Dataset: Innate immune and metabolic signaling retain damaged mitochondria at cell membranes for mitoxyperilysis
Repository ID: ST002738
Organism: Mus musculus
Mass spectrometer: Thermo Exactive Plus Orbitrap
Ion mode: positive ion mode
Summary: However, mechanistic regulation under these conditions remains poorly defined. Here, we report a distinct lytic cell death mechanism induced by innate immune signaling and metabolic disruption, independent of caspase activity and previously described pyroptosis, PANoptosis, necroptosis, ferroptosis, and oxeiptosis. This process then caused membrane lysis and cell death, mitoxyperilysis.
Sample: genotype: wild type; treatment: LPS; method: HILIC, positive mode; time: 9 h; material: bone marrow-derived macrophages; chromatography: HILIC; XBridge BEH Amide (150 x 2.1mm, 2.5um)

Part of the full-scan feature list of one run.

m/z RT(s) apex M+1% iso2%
167.0925 7 5.0e6 - -
149.0820 7 4.0e6 7 -
84.0555 7 3.4e6 - -
83.0558 7 3.1e6 - -
84.0555 30 6.3e6 2 -
72.0682 30 3.7e6 - -
83.0558 35 3.2e6 - -
125.0830 57 3.2e6 6 -
176.1054 64 3.7e6 10 9
163.0976 73 1.2e7 - -
149.0820 78 7.2e6 - -
107.0702 80 1.2e7 - -
167.0925 80 1.0e7 - -
67.0291 80 5.6e6 - -
124.0868 82 2.7e8 7 -
82.0524 82 9.5e7 5 7
85.0395 82 3.1e7 3 -
60.0446 82 8.1e6 5 -
100.0630 82 6.9e6 - -
72.0682 82 4.7e6 - -
81.0447 107 3.8e7 5 -
99.0552 107 9.9e6 4 -
140.0817 107 5.5e6 7 -
139.0739 107 5.0e6 7 -
98.0712 109 1.3e7 4 -
179.0925 109 4.6e6 - -
84.0556 150 6.7e6 3 -
83.0558 150 4.4e6 - -
72.0682 150 3.5e6 - -
116.1069 168 4.3e7 7 -
70.0651 168 3.1e7 5 -
210.1961 168 1.5e7 12 -
157.1334 168 1.2e7 10 -
185.1646 168 8.7e6 9 -
144.1382 168 6.8e6 - -
125.1072 168 3.9e6 - -
182.1650 168 3.3e6 - -
163.0977 179 1.1e7 10 -
67.0292 179 5.3e6 - -
309.1112 190 9.4e7 21 2
354.1689 190 1.3e7 23 2
382.2002 190 8.5e6 22 3
163.0388 190 5.2e6 8 -
87.0916 193 3.4e6 - -
98.0712 197 1.0e7 - -
84.0555 197 6.7e6 - -
610.1820 211 1.7e7 45 32
638.2135 211 3.4e6 40 29
708.5089 213 1.6e7 47 12
663.4519 213 1.0e7 47 11
736.5405 215 1.0e7 46 12
167.0926 224 8.0e6 - -
149.0821 224 7.1e6 - -
67.0292 224 6.2e6 - -
84.0556 224 5.1e6 - -
357.2134 226 4.7e6 37 -
430.2424 229 8.2e7 23 3
163.0976 229 1.0e7 - -
323.1267 231 8.9e6 17 -
326.3407 233 3.2e6 - -
298.3095 235 4.0e6 - -
203.1388 240 1.2e7 - -
293.1950 244 1.2e7 16 -
338.2527 244 1.2e7 15 -
310.2215 244 3.7e6 13 -
280.2111 247 1.1e7 - -
421.3163 247 9.2e6 - -
449.3477 247 8.5e6 25 -
101.0596 247 7.6e6 5 -
235.1535 247 7.5e6 - -
279.1795 247 7.0e6 12 -
324.2371 247 6.1e6 16 -
393.2849 247 5.1e6 - -
221.1380 249 5.7e6 5 -
266.1955 249 4.3e6 10 -
237.1480 251 3.8e6 - -
172.1330 253 2.3e7 8 -
294.2266 258 6.7e6 - -
249.1690 258 3.8e6 - -
185.1146 260 3.2e6 6 -
109.1011 262 5.5e6 - -
191.1275 267 7.5e6 - -
236.1850 267 7.0e6 13 -
281.1375 274 5.3e6 18 -
440.4088 274 5.2e6 28 -
221.1047 274 4.0e6 - -
280.2110 274 3.8e6 - -
185.1283 276 4.0e6 - -
309.2261 281 5.6e6 14 -
354.2838 281 3.8e6 19 -
460.2683 283 4.6e7 27 4
415.2103 283 4.5e7 25 3
251.1846 283 3.7e7 12 -
432.2369 283 2.1e7 24 -
296.2422 283 1.5e7 14 -
488.2997 283 1.4e7 30 6
273.1664 283 8.2e6 11 -
119.0854 283 5.5e6 11 -
300.1978 287 1.8e7 32 -
274.2118 287 6.8e6 - -
599.3890 287 6.1e6 37 8
246.1806 287 5.5e6 - -
201.1232 287 4.4e6 - -
316.2108 292 2.0e8 17 1
441.7868 292 4.3e6 - -
70.0651 296 2.5e7 - -
122.0963 296 1.4e7 8 -
146.1174 299 4.8e6 - -
123.0790 301 1.5e8 - -
81.0447 301 3.8e7 - -
107.0702 301 1.1e7 - -
98.0712 301 8.3e6 - -
99.0552 301 7.7e6 - -
60.0446 301 6.8e6 - -
149.0820 301 6.5e6 - -
352.2318 301 6.2e6 16 -
111.1167 303 1.2e7 - -
295.2106 303 4.0e6 12 -
237.1691 305 3.1e7 12 -
271.2624 305 2.4e7 19 -
282.2267 305 1.5e7 13 -
167.0926 305 9.1e6 - -
259.1509 305 7.1e6 11 -
297.2779 305 6.3e6 - -
187.1439 308 9.2e7 10 -
316.2109 308 6.0e7 17 -
193.1432 310 6.9e7 - -
238.2007 310 4.0e7 - -
215.1250 310 1.7e7 - -
117.0909 310 1.4e7 - -
210.1697 310 6.6e6 - -
114.0913 312 5.7e8 7 -
74.0964 312 5.0e8 0 -
201.1596 312 1.4e8 - -
476.2636 312 6.6e7 29 -
154.1225 312 5.1e7 - -
227.1751 312 4.5e7 - -
145.1699 312 4.2e7 9 -
75.0997 312 2.2e7 - -
169.1334 312 1.8e7 - -
297.1325 312 1.7e7 17 -
223.1537 312 1.2e7 - -
183.1491 312 1.1e7 - -
431.2055 312 8.0e6 - -
410.2738 312 6.9e6 - -
179.1276 312 6.7e6 - -
133.0647 312 6.4e6 - -
102.0549 312 5.8e6 - -
429.1898 312 4.0e6 - -
251.1272 312 3.8e6 - -
97.0647 312 3.4e6 - -
344.2059 314 2.7e7 20 -
240.1801 314 2.7e7 - -
195.1226 314 2.6e7 - -
117.1385 314 2.3e7 6 -
284.2061 314 1.8e7 - -
299.1482 314 1.8e7 15 -
135.0804 314 1.6e7 11 -
321.1300 314 1.6e7 - -
165.0757 314 1.3e7 - -
328.2322 314 1.2e7 - -
339.2885 314 8.3e6 - -
208.1905 314 7.4e6 10 -
100.1120 314 6.8e6 - -
300.1685 314 4.0e6 - -
246.1517 314 3.6e6 - -
290.1413 314 3.3e6 - -
217.1044 316 2.9e7 - -
732.5516 316 1.4e7 43 -
760.5820 316 1.4e7 45 11
239.1485 316 1.1e7 - -
786.5978 316 8.5e6 - -
344.2268 316 7.5e6 - -
372.2582 316 5.9e6 - -
309.1259 316 4.2e6 - -
759.5694 316 3.6e6 - -
627.5329 319 5.9e6 40 -
706.5357 319 5.6e6 43 9
388.2531 319 4.7e6 - -
734.5689 319 3.1e6 46 11
173.0783 321 1.9e7 6 -
151.0964 321 8.9e6 6 -
460.2685 321 4.2e6 24 -
123.0551 326 3.1e8 8 -
185.1146 326 4.3e7 8 1
174.9976 328 5.6e6 - -
144.9820 332 3.9e6 - -
85.0759 339 5.0e6 - -
156.1381 344 3.9e8 10 -
101.0708 348 4.0e6 - -
123.0789 350 1.3e8 7 1
82.0524 350 9.2e7 4 8
85.0395 350 2.0e7 - -
99.0552 350 8.3e6 - -
98.0712 350 7.6e6 - -
167.0925 350 7.1e6 7 1
83.0602 350 6.5e6 - -
149.0820 350 5.8e6 8 -
60.0446 350 5.4e6 4 -
67.0291 350 5.0e6 - -
